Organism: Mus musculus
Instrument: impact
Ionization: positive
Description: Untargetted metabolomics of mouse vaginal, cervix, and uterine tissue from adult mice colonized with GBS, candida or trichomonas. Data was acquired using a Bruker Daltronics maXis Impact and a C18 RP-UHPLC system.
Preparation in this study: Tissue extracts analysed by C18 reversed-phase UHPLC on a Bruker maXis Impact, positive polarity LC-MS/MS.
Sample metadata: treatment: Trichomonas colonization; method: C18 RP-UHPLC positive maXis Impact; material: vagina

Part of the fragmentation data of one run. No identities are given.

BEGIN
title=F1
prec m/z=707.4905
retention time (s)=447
mass 707.493, y 1.00
mass 636.215, y 0.01
mass 311.294, y 0.02
mass 185.081, y 0.02
mass 184.074, y 0.19
mass 125.003, y 0.01
END

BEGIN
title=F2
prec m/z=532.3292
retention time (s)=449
mass 532.328, y 0.33
mass 408.345, y 0.06
mass 312.299, y 0.25
mass 311.296, y 1.00
mass 102.092, y 0.10
END

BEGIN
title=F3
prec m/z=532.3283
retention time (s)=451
mass 532.328, y 0.34
mass 408.346, y 0.06
mass 312.299, y 0.23
mass 311.296, y 1.00
mass 102.093, y 0.12
END

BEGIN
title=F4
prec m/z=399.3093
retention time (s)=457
mass 399.309, y 1.00
mass 312.299, y 0.14
mass 311.297, y 0.67
mass 184.077, y 0.03
END

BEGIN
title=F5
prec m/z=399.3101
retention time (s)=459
mass 399.309, y 1.00
mass 339.220, y 0.03
mass 312.298, y 0.13
mass 311.296, y 0.62
END

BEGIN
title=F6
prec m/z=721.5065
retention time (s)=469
mass 721.507, y 0.63
mass 666.483, y 0.17
mass 577.516, y 0.05
mass 542.491, y 0.13
mass 364.261, y 0.07
mass 362.280, y 0.06
mass 361.276, y 0.28
mass 185.079, y 0.06
mass 184.075, y 1.00
mass 146.984, y 0.04
END

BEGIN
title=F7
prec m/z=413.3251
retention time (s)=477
mass 413.325, y 1.00
mass 337.204, y 0.06
mass 313.301, y 0.02
mass 312.300, y 0.11
mass 311.296, y 0.55
END

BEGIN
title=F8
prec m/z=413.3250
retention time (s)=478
mass 413.325, y 1.00
mass 312.298, y 0.20
mass 311.296, y 0.56
mass 311.247, y 0.03
END

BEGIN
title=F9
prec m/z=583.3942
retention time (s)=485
mass 583.395, y 1.00
mass 580.376, y 0.02
mass 519.267, y 0.02
END

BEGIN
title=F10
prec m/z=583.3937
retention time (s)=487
mass 583.394, y 1.00
mass 583.257, y 0.03
mass 582.709, y 0.04
mass 582.385, y 0.07
mass 582.047, y 0.03
END

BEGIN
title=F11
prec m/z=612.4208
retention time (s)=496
mass 612.413, y 1.00
mass 128.960, y 0.03
END

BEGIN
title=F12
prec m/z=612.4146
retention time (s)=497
mass 612.413, y 1.00
mass 283.266, y 0.03
mass 184.073, y 0.03
END

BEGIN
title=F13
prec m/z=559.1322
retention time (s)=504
mass 559.133, y 1.00
mass 557.363, y 0.62
mass 519.262, y 0.75
mass 301.214, y 0.94
mass 223.062, y 0.25
END

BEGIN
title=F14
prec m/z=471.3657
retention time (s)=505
mass 471.367, y 1.00
mass 363.171, y 0.13
mass 307.109, y 0.12
mass 251.046, y 0.13
END

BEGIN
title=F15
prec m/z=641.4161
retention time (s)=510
mass 641.418, y 1.00
mass 639.392, y 0.22
mass 639.265, y 0.01
mass 556.354, y 0.02
mass 312.299, y 0.02
mass 311.298, y 0.05
mass 284.272, y 0.05
mass 283.266, y 0.23
mass 256.235, y 0.02
mass 255.237, y 0.06
END

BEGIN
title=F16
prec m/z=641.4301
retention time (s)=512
mass 641.433, y 1.00
mass 639.395, y 0.11
mass 312.297, y 0.02
mass 311.297, y 0.09
mass 284.265, y 0.04
mass 283.266, y 0.20
mass 256.237, y 0.02
mass 255.232, y 0.07
mass 184.076, y 0.02
END

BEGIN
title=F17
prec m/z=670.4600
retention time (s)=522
mass 670.457, y 1.00
mass 623.043, y 0.03
mass 622.027, y 0.08
mass 447.298, y 0.03
mass 312.297, y 0.03
mass 311.295, y 0.07
mass 311.260, y 0.04
mass 283.265, y 0.08
mass 226.952, y 0.03
END

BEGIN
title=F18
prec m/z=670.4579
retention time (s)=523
mass 670.458, y 1.00
mass 668.613, y 0.03
mass 668.419, y 0.02
mass 623.033, y 0.02
mass 622.027, y 0.03
mass 505.340, y 0.02
mass 389.253, y 0.02
mass 312.300, y 0.03
mass 311.296, y 0.05
mass 311.266, y 0.02
mass 284.271, y 0.02
mass 283.264, y 0.05
mass 226.954, y 0.02
mass 117.091, y 0.02
END

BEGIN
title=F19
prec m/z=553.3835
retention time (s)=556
mass 553.382, y 1.00
mass 551.634, y 0.11
mass 551.353, y 0.03
mass 550.629, y 0.34
mass 298.345, y 0.03
mass 283.266, y 0.06
END

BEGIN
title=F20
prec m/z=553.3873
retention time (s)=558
mass 553.382, y 1.00
mass 551.634, y 0.31
mass 551.355, y 0.08
mass 550.632, y 0.49
mass 283.268, y 0.06
mass 199.168, y 0.07
END

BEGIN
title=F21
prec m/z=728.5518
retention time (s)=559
mass 725.831, y 0.05
mass 725.506, y 0.05
mass 669.447, y 0.05
mass 545.453, y 0.05
mass 523.479, y 0.06
mass 340.293, y 0.05
mass 339.289, y 0.17
mass 338.280, y 0.06
mass 337.274, y 0.23
mass 184.075, y 1.00
mass 146.983, y 0.09
END

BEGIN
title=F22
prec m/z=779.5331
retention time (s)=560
mass 723.492, y 0.09
mass 599.501, y 0.07
mass 577.520, y 0.05
mass 185.078, y 0.05
mass 184.075, y 1.00
mass 146.983, y 0.13
END

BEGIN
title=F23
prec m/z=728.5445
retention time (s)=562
mass 725.829, y 0.06
mass 725.498, y 0.06
mass 585.527, y 0.04
mass 545.453, y 0.04
mass 523.477, y 0.04
mass 390.275, y 0.04
mass 339.291, y 0.20
mass 338.279, y 0.05
mass 337.275, y 0.26
mass 185.080, y 0.04
mass 184.075, y 1.00
mass 146.983, y 0.09
END

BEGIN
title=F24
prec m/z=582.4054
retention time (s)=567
mass 582.403, y 1.00
mass 184.890, y 0.04
END

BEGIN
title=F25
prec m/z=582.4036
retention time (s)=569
mass 582.406, y 1.00
mass 242.852, y 0.02
END

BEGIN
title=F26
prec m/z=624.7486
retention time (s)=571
mass 623.032, y 0.18
mass 622.029, y 1.00
mass 540.007, y 0.11
mass 477.991, y 0.05
END

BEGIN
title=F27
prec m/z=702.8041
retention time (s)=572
mass 702.799, y 0.51
mass 699.657, y 0.07
mass 563.548, y 0.13
mass 561.518, y 0.07
mass 559.513, y 0.04
mass 364.262, y 0.05
mass 359.026, y 0.06
mass 355.077, y 0.08
mass 340.293, y 0.06
mass 339.293, y 0.22
mass 338.285, y 0.07
mass 337.275, y 0.42
mass 314.305, y 0.05
mass 313.305, y 0.14
mass 313.279, y 0.07
mass 312.298, y 0.12
mass 311.297, y 0.07
mass 299.071, y 0.04
mass 226.954, y 0.27
mass 185.079, y 0.04
mass 184.075, y 1.00
END

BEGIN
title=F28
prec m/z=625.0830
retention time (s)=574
mass 623.032, y 0.18
mass 622.030, y 1.00
mass 540.006, y 0.10
END

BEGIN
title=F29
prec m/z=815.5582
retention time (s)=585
mass 815.562, y 0.85
mass 813.522, y 0.16
mass 812.613, y 0.06
mass 812.518, y 0.20
mass 811.607, y 0.04
mass 629.548, y 0.06
mass 628.539, y 0.06
mass 627.537, y 0.12
mass 208.001, y 0.11
mass 185.080, y 0.10
mass 184.075, y 1.00
mass 146.983, y 0.12
END

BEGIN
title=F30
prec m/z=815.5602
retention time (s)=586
mass 815.563, y 0.95
mass 813.519, y 0.15
mass 812.614, y 0.04
mass 812.516, y 0.22
mass 629.547, y 0.07
mass 628.539, y 0.09
mass 627.536, y 0.10
mass 208.000, y 0.09
mass 185.078, y 0.08
mass 184.075, y 1.00
mass 146.984, y 0.07
END
